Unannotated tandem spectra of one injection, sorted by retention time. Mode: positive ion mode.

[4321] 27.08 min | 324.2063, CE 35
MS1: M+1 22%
|Product m/z|norm. int.|
|---:|---:|
|268.1981|1000|

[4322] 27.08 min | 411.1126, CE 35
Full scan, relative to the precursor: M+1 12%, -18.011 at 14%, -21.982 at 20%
|Product m/z|norm. int.|
|---:|---:|
|402.8153|98|
|393.1848|1000|
|392.3761|227|
|383.2835|91|
|382.4721|57|
|375.2259|103|
|373.2274|44|
|369.2375|99|
|365.2887|83|
|357.1470|67|
|345.2855|42|
|320.2049|48|
|307.0732|57|
|305.2674|42|
|297.0535|61|
|262.9688|90|
|249.0331|152|
|230.9633|432|
|213.0505|87|

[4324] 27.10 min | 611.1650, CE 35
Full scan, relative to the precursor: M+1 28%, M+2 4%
|Product m/z|norm. int.|
|---:|---:|
|481.2495|56|
|449.2040|1000|
|448.1346|120|
|319.1105|294|

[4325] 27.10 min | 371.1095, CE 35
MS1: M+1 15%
|Product m/z|norm. int.|
|---:|---:|
|353.2768|68|
|209.0008|1000|
|190.9860|65|
|163.0728|47|

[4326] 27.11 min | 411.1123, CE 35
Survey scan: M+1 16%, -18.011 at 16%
|Product m/z|norm. int.|
|---:|---:|
|402.2234|56|
|392.9803|1000|
|375.1325|105|
|348.8525|41|
|263.1698|68|
|249.0706|100|
|231.1278|303|

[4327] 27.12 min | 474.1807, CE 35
|Product m/z|norm. int.|
|---:|---:|
|456.2751|46|
|455.2405|78|
|411.0238|1000|
|410.2272|200|
|392.9712|584|
|375.0913|158|
|249.0880|63|
|231.0899|131|

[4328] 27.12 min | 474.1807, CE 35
|Product m/z|norm. int.|
|---:|---:|
|457.1877|73|
|412.0658|160|
|410.9263|1000|
|410.1764|135|
|393.9945|94|
|392.9380|557|
|374.9205|145|
|248.8702|111|
|231.0317|109|

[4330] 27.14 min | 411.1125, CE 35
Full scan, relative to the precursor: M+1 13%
|Product m/z|norm. int.|
|---:|---:|
|393.1021|1000|
|392.2327|68|
|375.1268|179|
|370.1541|56|
|365.2154|103|
|297.2621|45|
|281.2856|47|
|277.0265|46|
|249.2245|137|
|231.0035|380|

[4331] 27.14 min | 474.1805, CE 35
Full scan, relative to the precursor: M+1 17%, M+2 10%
|Product m/z|norm. int.|
|---:|---:|
|455.3007|58|
|410.9112|1000|
|410.2861|225|
|393.0528|494|
|392.4522|108|
|375.2405|99|
|248.9026|83|
|230.9049|125|

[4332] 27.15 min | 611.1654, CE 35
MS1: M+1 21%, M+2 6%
|Product m/z|norm. int.|
|---:|---:|
|481.2156|66|
|449.2025|1000|
|448.1766|122|
|319.0382|286|

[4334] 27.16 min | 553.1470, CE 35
|Product m/z|norm. int.|
|---:|---:|
|391.1061|1000|
|261.1252|127|
|171.0727|60|

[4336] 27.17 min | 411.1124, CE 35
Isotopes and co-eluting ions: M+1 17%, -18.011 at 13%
|Product m/z|norm. int.|
|---:|---:|
|392.9402|1000|
|392.1044|119|
|375.0081|249|
|365.0927|78|
|357.1197|67|
|349.3146|45|
|262.8883|88|
|248.9360|62|
|231.1502|233|
|126.9905|89|

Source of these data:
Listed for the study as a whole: Petroselinum crispum, blank sample
MS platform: LTQ-FT (Thermo Fisher Scientific)
Sample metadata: treatment: cultivation shelf grown, 15N labeled; cultivar: Paramount; organism: Petroselinum crispum
Project: LC-MS analysis of parsley
